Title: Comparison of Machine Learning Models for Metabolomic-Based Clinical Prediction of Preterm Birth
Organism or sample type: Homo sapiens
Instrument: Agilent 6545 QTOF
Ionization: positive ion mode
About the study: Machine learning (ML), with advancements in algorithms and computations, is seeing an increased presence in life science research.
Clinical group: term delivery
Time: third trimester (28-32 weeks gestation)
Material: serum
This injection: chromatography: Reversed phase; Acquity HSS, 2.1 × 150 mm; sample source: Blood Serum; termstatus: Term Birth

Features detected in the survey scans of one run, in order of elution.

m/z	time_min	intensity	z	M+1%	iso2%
269.172	8.69	6.8e2	-	-	-
258.279	8.69	6.3e2	-	-	-
221.151	8.69	2.8e3	-	-	-
345.203	8.69	1.5e3	1	22	-
237.184	8.69	4.6e2	-	-	-
425.261	8.70	1.3e3	2	40	-
289.201	8.70	7.1e2	-	-	-
333.202	8.70	1.4e3	1	19	-
435.234	8.70	5.6e2	-	-	-
546.864	8.70	4.3e2	-	-	-
549.843	8.71	7.0e2	-	-	-
422.783	8.71	5.8e2	-	-	-
517.276	8.71	1.4e3	1	27	-
301.252	8.71	5.2e2	-	-	-
783.505	8.71	4.3e2	-	-	-
403.750	8.72	6.0e2	-	-	-
293.136	8.73	4.3e2	-	-	-
195.583	8.74	2.3e3	2	26	-
527.329	8.74	1.1e3	2	56	-
664.423	8.74	1.0e3	-	-	-
179.107	8.74	5.0e2	-	-	-
524.851	8.74	4.4e2	-	-	-
235.166	8.74	1.2e3	-	-	-
324.216	8.74	8.1e2	-	-	-
304.299	8.74	7.1e2	-	-	-
355.148	8.75	6.5e2	-	-	-
216.096	8.75	5.6e2	-	-	-
390.158	8.76	5.7e2	-	-	-
403.248	8.76	1.3e3	-	-	-
400.769	8.76	4.9e2	-	-	-
665.437	8.76	4.4e2	-	-	-
505.817	8.78	6.3e2	-	-	-
379.172	8.78	5.8e2	-	-	-
739.479	8.80	7.9e2	1	42	-
224.604	8.80	6.6e2	-	-	-
376.259	8.80	2.4e3	1	20	-
329.229	8.80	1.8e3	1	18	-
407.182	8.80	1.6e3	1	22	-
505.316	8.80	9.7e2	-	-	-
237.146	8.80	6.2e2	-	-	-
351.110	8.80	4.9e2	-	-	-
426.299	8.80	4.6e2	-	-	-
295.153	8.81	1.6e3	-	-	-
351.216	8.81	1.6e3	1	20	-
313.164	8.81	1.4e3	-	-	-
369.226	8.81	9.3e2	-	-	-
381.736	8.81	4.6e2	-	-	-
386.253	8.81	2.4e3	-	-	-
221.117	8.81	7.2e2	-	-	-
616.461	8.81	4.7e2	-	-	-
495.967	8.81	4.6e2	-	-	-
453.178	8.81	4.4e2	-	-	-
468.307	8.82	9.1e2	-	-	-
269.172	8.82	5.1e2	-	-	-
335.146	8.82	4.7e2	-	-	-
381.234	8.82	1.3e3	-	-	-
431.261	8.82	6.7e2	-	-	-
696.456	8.82	5.3e2	-	-	-
347.218	8.82	5.3e2	-	-	-
163.586	8.83	1.6e3	-	-	-
453.245	8.83	1.1e3	1	25	-
143.072	8.83	4.5e2	-	-	-
336.164	8.85	8.2e2	-	-	-
241.573	8.85	7.2e2	-	-	-
263.086	8.85	6.1e2	-	-	-
432.250	8.85	2.8e3	1	28	-
339.213	8.85	1.6e3	1	19	-
471.144	8.85	1.3e3	1	20	-
406.165	8.85	1.3e3	2	39	-
242.574	8.85	1.0e3	-	-	-
331.133	8.85	9.5e2	-	-	-
160.563	8.85	8.6e2	-	-	-
790.403	8.85	7.0e2	-	-	-
823.376	8.85	6.8e2	-	-	-
181.076	8.85	5.5e2	-	-	-
773.378	8.85	5.2e2	-	-	-
486.109	8.85	4.7e2	-	-	-
494.151	8.85	4.3e2	-	-	-
425.148	8.86	1.9e3	1	23	-
695.454	8.86	1.7e3	-	-	-
241.070	8.86	7.6e2	-	-	-
477.161	8.86	7.4e2	-	-	-
445.245	8.86	5.4e2	-	-	-
488.134	8.86	4.3e2	-	-	-
262.086	8.86	7.0e2	-	-	-
486.296	8.86	4.7e2	-	-	-
690.498	8.86	4.3e2	-	-	-
412.183	8.87	4.7e2	-	-	-
359.221	8.87	5.9e2	-	-	-
461.289	8.89	6.0e2	-	-	-
274.180	8.90	1.2e3	1	21	-
483.302	8.90	8.1e2	2	54	-
564.347	8.90	5.0e2	-	-	-
651.428	8.91	2.7e3	1	32	-
296.162	8.91	2.0e3	-	-	-
267.193	8.91	6.5e2	-	-	-
666.414	8.91	4.9e2	2	69	-
363.177	8.92	1.5e3	-	-	-
449.213	8.92	9.2e2	-	-	-
241.119	8.92	5.3e2	-	-	-
335.182	8.92	4.7e2	-	-	-
319.187	8.92	9.6e2	-	-	-
646.472	8.92	6.1e2	-	-	-
291.193	8.92	4.3e2	-	-	-
247.167	8.93	2.1e3	1	17	-
251.198	8.93	1.5e3	-	-	-
140.068	8.93	9.3e2	-	-	-
644.402	8.93	6.1e2	-	-	-
297.165	8.93	4.7e2	-	-	-
267.157	8.93	4.4e2	-	-	-
501.176	8.93	4.4e2	-	-	-
276.195	8.93	1.9e3	1	23	-
325.162	8.93	6.7e2	-	-	-
107.966	8.93	5.1e2	-	-	-
351.177	8.93	4.7e2	-	-	-
278.209	8.94	1.8e3	-	-	-
411.204	8.94	1.2e3	-	-	-
271.086	8.94	1.1e3	-	-	-
285.146	8.94	6.9e2	-	-	-
197.084	8.94	6.7e2	-	-	-
331.149	8.94	5.5e2	-	-	-
323.182	8.94	4.9e2	-	-	-
306.207	8.94	4.5e2	-	-	-
263.160	8.94	4.4e2	-	-	-
299.081	8.94	1.7e3	1	18	-
405.223	8.94	1.0e3	-	-	-
281.209	8.94	9.5e2	-	-	-
238.111	8.94	8.4e2	-	-	-
380.255	8.94	7.4e2	-	-	-
297.110	8.94	6.0e2	-	-	-
198.601	8.94	5.2e2	-	-	-
293.172	8.94	4.5e2	-	-	-
313.234	8.94	4.3e2	-	-	-
323.146	8.95	8.3e2	-	-	-
357.202	8.95	7.4e2	-	-	-
244.129	8.95	6.3e2	-	-	-
333.167	8.95	6.2e2	-	-	-
425.214	8.96	9.7e2	-	-	-
341.156	8.96	6.4e2	-	-	-
644.903	8.96	4.3e2	-	-	-
241.178	8.96	2.4e3	1	13	-
608.404	8.96	9.8e2	-	-	-
602.446	8.96	9.1e2	-	-	-
645.322	8.96	6.5e2	-	-	-
520.823	8.96	5.5e2	-	-	-
297.146	8.96	5.3e2	-	-	-
319.151	8.97	4.2e2	-	-	-
395.230	8.97	8.8e2	-	-	-
191.179	8.97	6.7e2	-	-	-
261.145	8.97	6.2e2	-	-	-
623.341	8.97	5.0e2	-	-	-
622.388	8.98	7.0e2	2	62	-
209.190	8.98	1.3e3	-	-	-
439.276	8.98	5.4e2	-	-	-
330.336	8.98	4.5e2	-	-	-
354.202	8.98	4.3e2	-	-	-
514.315	8.99	1.2e3	-	-	-
494.252	8.99	1.5e3	1	32	-
520.321	8.99	1.0e3	-	-	-
517.843	8.99	4.8e2	-	-	-
135.081	8.99	4.6e2	-	-	-
846.440	8.99	4.5e2	-	-	-
119.086	9.00	1.6e3	-	-	-
234.149	9.00	1.4e3	-	-	-
227.083	9.00	9.3e2	-	-	-
281.137	9.00	5.7e2	-	-	-
188.143	9.00	4.5e2	-	-	-
473.264	9.01	4.8e2	-	-	-
515.316	9.01	4.3e2	-	-	-
495.830	9.01	7.1e2	-	-	-
254.133	9.01	4.8e2	-	-	-
187.586	9.02	1.2e3	2	25	-
285.203	9.02	6.2e2	-	-	-
490.289	9.02	2.6e3	1	25	-
295.189	9.02	2.5e3	1	18	-
339.153	9.02	4.6e2	-	-	-
498.308	9.03	1.3e3	2	53	-
186.185	9.03	7.1e2	-	-	-
298.177	9.03	5.2e2	-	-	-
297.240	9.03	4.9e2	-	-	-
321.203	9.03	4.6e2	-	-	-
253.631	9.04	1.9e3	-	-	-
558.419	9.04	1.1e3	-	-	-
600.376	9.04	7.7e2	2	59	-
255.193	9.04	5.5e2	-	-	-
473.817	9.04	9.1e2	-	-	-
496.332	9.04	4.4e2	-	-	-
176.143	9.06	2.1e3	-	-	-
564.378	9.06	1.1e3	-	-	-
239.162	9.06	5.2e2	-	-	-
476.295	9.06	1.8e3	2	48	-
329.229	9.06	4.6e2	-	-	-
290.208	9.07	5.2e2	-	-	-
321.167	9.07	4.4e2	-	-	-
122.096	9.07	1.1e3	-	-	-
224.143	9.07	8.8e2	-	-	-
121.088	9.07	7.9e2	-	-	-
183.174	9.08	4.5e2	-	-	-
619.401	9.08	9.5e2	-	-	-
191.163	9.08	6.7e2	-	-	-
